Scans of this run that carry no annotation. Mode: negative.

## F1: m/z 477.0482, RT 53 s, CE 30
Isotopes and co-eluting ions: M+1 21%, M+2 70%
61.987 1
78.919 100
80.917 16
142.050 2
199.058 5
209.053 4
226.033 2
235.127 2
248.978 2
283.260 7
284.252 3

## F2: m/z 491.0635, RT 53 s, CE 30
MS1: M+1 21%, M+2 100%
78.919 100
80.916 2
124.041 1
129.021 2
156.066 16
209.058 3
283.266 1
294.103 1
321.102 1

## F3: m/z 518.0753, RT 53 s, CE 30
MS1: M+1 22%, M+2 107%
78.918 100
80.918 16
112.039 16
113.023 1
143.037 5
151.038 4
168.066 4
196.060 32
224.023 5
240.045 11
268.084 33
286.091 12
375.256 5

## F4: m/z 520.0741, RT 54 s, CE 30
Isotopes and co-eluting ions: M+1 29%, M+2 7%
66.000 1
78.916 5
78.925 2
80.916 100
112.040 35
143.031 4
152.046 1
196.060 45
222.039 5
224.017 5
238.070 12
240.049 21
248.056 4
249.079 3
268.081 32
286.092 22
317.207 4

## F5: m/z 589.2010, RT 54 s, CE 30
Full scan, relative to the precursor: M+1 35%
78.919 100
80.918 1
177.031 4
224.023 1

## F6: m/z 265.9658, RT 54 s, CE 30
78.918 100
80.916 3
138.054 1

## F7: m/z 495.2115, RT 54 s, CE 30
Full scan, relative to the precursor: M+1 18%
78.919 3
80.917 100
347.247 1
347.268 1

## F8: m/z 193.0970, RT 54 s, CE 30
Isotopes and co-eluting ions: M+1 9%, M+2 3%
59.015 7
66.038 4
80.919 100
109.017 6
138.061 37

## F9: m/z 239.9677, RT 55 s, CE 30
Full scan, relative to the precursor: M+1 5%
80.917 100

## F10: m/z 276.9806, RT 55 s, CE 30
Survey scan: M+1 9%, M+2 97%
78.919 100
80.916 2

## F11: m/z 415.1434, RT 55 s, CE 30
78.919 100
80.917 23
169.120 4
226.024 3
248.987 3
249.189 2
283.240 2
293.173 3
294.183 6
295.176 6
308.199 3
321.245 3
323.249 5
325.194 2
326.201 3
326.217 2
327.210 10
365.256 4

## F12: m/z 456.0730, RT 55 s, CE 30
78.919 71
112.041 2
126.056 100
133.007 3
167.014 2
330.106 2

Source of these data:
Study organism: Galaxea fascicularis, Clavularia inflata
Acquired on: ABI Sciex 6600 TripleTOF
Study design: Two symbiotic corals, the stony coral Galaxea fascicularis and the soft coral Clavularia inflata, were exposed to acute heat stress (33 °C for 72 h) or kept at 27 °C. Whole holobiont metabolomes were compared to identify lineage-specific thermal responses.
Run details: material: whole coral holobiont; time: 72 h; method: HILIC, negative mode; treatment: control (27 °C); chromatography: HILIC; ACQUITY UPLC BEH Amide (100 x 2.1mm,1.7um)
Study: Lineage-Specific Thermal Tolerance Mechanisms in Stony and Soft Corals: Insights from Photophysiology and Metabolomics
